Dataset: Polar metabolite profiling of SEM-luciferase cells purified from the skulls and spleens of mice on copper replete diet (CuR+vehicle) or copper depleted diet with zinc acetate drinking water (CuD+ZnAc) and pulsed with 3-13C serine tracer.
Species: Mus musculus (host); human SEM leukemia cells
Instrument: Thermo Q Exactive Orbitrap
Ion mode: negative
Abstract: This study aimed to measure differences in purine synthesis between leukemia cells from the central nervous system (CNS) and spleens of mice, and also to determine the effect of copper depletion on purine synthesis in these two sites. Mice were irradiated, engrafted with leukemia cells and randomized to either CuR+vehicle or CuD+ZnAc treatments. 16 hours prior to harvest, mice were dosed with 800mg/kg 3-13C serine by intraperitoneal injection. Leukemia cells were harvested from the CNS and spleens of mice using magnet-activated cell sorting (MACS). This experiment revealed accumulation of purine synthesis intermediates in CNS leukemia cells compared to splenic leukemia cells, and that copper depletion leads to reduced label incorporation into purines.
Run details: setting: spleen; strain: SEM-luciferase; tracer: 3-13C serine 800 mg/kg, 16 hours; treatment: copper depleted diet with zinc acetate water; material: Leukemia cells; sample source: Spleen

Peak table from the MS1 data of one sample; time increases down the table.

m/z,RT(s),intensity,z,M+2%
116.929,857,1.4e6,-,-
85.005,857,3.9e5,-,-
156.997,857,9.2e4,-,-
97.041,857,7.8e4,-,-
185.119,857,6.9e4,-,-
250.146,857,6.3e4,-,-
80.965,859,1.6e6,-,-
112.988,859,6.7e5,-,-
169.016,859,2.2e5,-,-
228.994,859,1.4e5,-,-
290.946,859,1.2e5,-,-
394.993,859,8.8e4,-,-
170.996,859,8.0e4,-,-
171.911,859,7.5e4,-,-
141.997,859,7.2e4,-,-
291.954,859,7.2e4,-,-
184.008,859,6.6e4,-,-
242.962,859,6.4e4,-,-
178.060,859,6.4e4,-,-
103.040,859,6.2e4,-,-
101.025,860,1.6e6,-,-
195.087,860,1.5e5,-,-
94.984,860,9.2e4,-,-
505.980,860,8.8e4,-,-
219.176,860,7.9e4,-,-
122.033,860,6.8e4,-,-
238.978,860,6.5e4,-,-
245.088,861,7.3e4,-,-
182.046,861,7.1e4,-,-
184.026,861,6.7e4,-,-
131.083,862,3.3e5,-,-
177.020,862,6.9e4,-,-
182.110,863,8.7e4,-,-
210.005,863,8.2e4,-,-
183.113,864,2.1e6,-,-
173.105,864,1.6e6,1,-
138.094,864,3.4e5,-,-
125.900,864,2.2e5,-,-
114.937,864,9.5e4,-,-
72.009,864,8.6e4,-,-
197.046,864,6.3e4,-,-
205.095,866,1.9e5,-,-
196.904,866,1.1e5,-,-
130.999,866,8.1e4,-,-
272.884,867,5.6e5,-,-
277.058,867,2.7e5,-,-
192.912,867,1.4e5,-,-
169.051,867,6.9e4,-,-
285.208,867,6.2e4,-,-
254.982,868,8.8e5,-,-
196.977,868,1.9e5,-,-
95.014,868,8.7e4,-,-
213.006,868,7.8e4,-,-
141.056,868,7.3e4,-,-
199.098,868,7.3e4,-,-
214.072,868,7.0e4,-,-
321.048,868,6.9e4,-,-
127.015,868,6.6e4,-,-
127.077,869,8.2e4,-,-
225.005,869,7.5e4,-,-
220.148,869,7.0e4,-,-
99.926,869,6.7e4,-,-
154.004,870,1.1e5,-,-
180.067,870,6.2e4,-,-
111.009,871,2.0e6,-,-
123.999,871,1.9e6,-,-
259.047,871,2.5e5,-,-
117.929,871,2.0e5,-,-
252.967,871,1.1e5,-,-
150.002,871,8.1e4,-,-
231.088,871,7.5e4,-,-
297.913,871,7.4e4,-,-
162.020,871,7.3e4,-,-
130.088,871,6.5e4,-,-
273.943,873,9.2e4,-,-
136.943,873,8.1e4,-,-
274.951,874,1.8e5,-,-
112.938,874,1.7e5,-,-
183.031,874,6.5e4,-,-
194.907,875,2.2e6,-,-
116.929,875,1.8e6,-,-
134.895,875,4.8e5,-,-
125.901,875,3.0e5,-,-
325.912,875,1.1e5,-,-
309.917,875,9.3e4,-,-
219.052,875,8.8e4,-,-
546.977,875,8.5e4,-,-
206.047,875,8.3e4,-,-
276.933,875,7.1e4,-,-
153.991,876,1.1e5,-,-
91.040,876,9.3e4,-,-
289.021,876,7.6e4,-,-
229.109,876,6.6e4,-,-
135.895,876,6.4e4,-,-
174.013,877,8.1e4,-,-
229.977,879,6.9e5,-,-
153.991,879,1.2e5,-,-
163.062,879,7.2e4,-,-
136.892,880,1.9e5,-,-
311.881,880,8.3e4,-,-
124.988,880,7.3e4,-,-
105.936,880,6.8e4,-,-
341.198,880,6.2e4,-,-
116.929,881,1.6e6,-,-
303.037,881,7.0e4,-,-
144.067,881,6.4e4,-,-
123.999,882,2.0e6,-,-
96.970,882,1.6e6,-,-
185.987,882,2.6e5,-,-
240.052,882,7.6e4,-,-
171.988,882,7.3e4,-,-
230.981,882,7.2e4,-,-
168.067,882,6.3e4,-,-
101.025,883,1.8e6,-,-
80.965,883,1.6e6,-,-
350.862,883,8.0e4,-,-
228.161,883,6.3e4,-,-
88.988,884,1.0e6,-,-
118.927,884,7.4e4,-,-
183.030,884,7.1e4,-,-
116.072,884,7.1e4,-,-
242.962,884,6.2e4,-,-
125.900,886,2.6e5,-,-
197.978,886,1.9e5,-,-
258.922,886,1.9e5,-,-
197.997,886,1.6e5,-,-
505.990,886,1.2e5,-,-
291.009,886,7.2e4,-,-
207.024,886,6.9e4,-,-
187.121,886,6.9e4,-,-
169.099,886,6.7e4,-,-
313.879,886,6.6e4,-,-
132.868,887,1.8e5,-,-
134.866,887,1.4e5,-,-
139.052,887,9.5e4,-,-
141.997,887,7.8e4,-,-
223.026,887,7.4e4,-,-
118.023,887,7.4e4,-,-
521.985,887,6.3e4,-,-
381.971,889,8.3e4,-,-
220.937,889,7.5e4,-,-
211.098,889,6.7e4,-,-
154.004,892,1.1e5,-,-
169.051,892,6.4e4,-,-
103.040,892,6.2e4,-,-
127.004,893,1.5e6,-,-
80.965,893,1.5e6,-,-
105.020,893,1.1e6,-,-
254.016,893,6.1e5,-,-
125.900,893,3.0e5,-,-
197.997,893,1.5e5,-,-
186.114,893,6.9e4,-,-
150.020,893,6.2e4,-,-
373.043,894,2.4e5,1,-
175.019,894,1.4e5,-,-
153.992,894,1.2e5,-,-
170.995,894,9.1e4,-,-
160.026,894,7.3e4,-,-
231.088,894,7.1e4,-,-
154.088,894,6.6e4,-,-
116.929,895,1.6e6,-,-
202.036,895,7.7e4,-,-
130.999,897,7.7e4,-,-
172.026,899,7.1e4,-,-
394.940,899,7.0e4,-,-
109.030,899,6.6e4,-,-
336.900,899,6.2e4,-,-
150.057,899,6.2e4,-,-
417.069,900,6.5e4,-,-
236.006,901,2.1e5,-,-
301.021,901,9.4e4,-,-
139.041,901,9.3e4,-,-
281.152,901,7.8e4,-,-
169.008,901,7.6e4,-,-
108.022,901,7.3e4,-,-
207.052,901,7.0e4,-,-
206.164,901,6.8e4,-,-
102.020,901,6.5e4,-,-
254.982,903,9.6e5,1,7
396.972,903,1.6e5,-,-
186.114,903,6.9e4,-,-
214.072,903,6.5e4,-,-
276.933,907,8.4e4,-,-
269.250,908,6.5e4,-,-
141.056,908,6.5e4,-,-
369.005,909,8.0e4,-,-
229.036,909,6.8e4,-,-
229.073,909,6.6e4,-,-
183.031,909,6.3e4,-,-
175.035,910,9.3e4,-,-
182.047,910,8.2e4,-,-
96.970,912,1.4e6,-,-
127.004,912,1.3e6,-,-
178.935,912,7.5e4,-,-
122.033,912,7.4e4,-,-
163.062,912,6.4e4,-,-
95.014,913,6.6e4,-,-
197.979,914,2.0e5,-,-
313.879,914,1.2e5,-,-
479.069,914,7.6e4,-,-
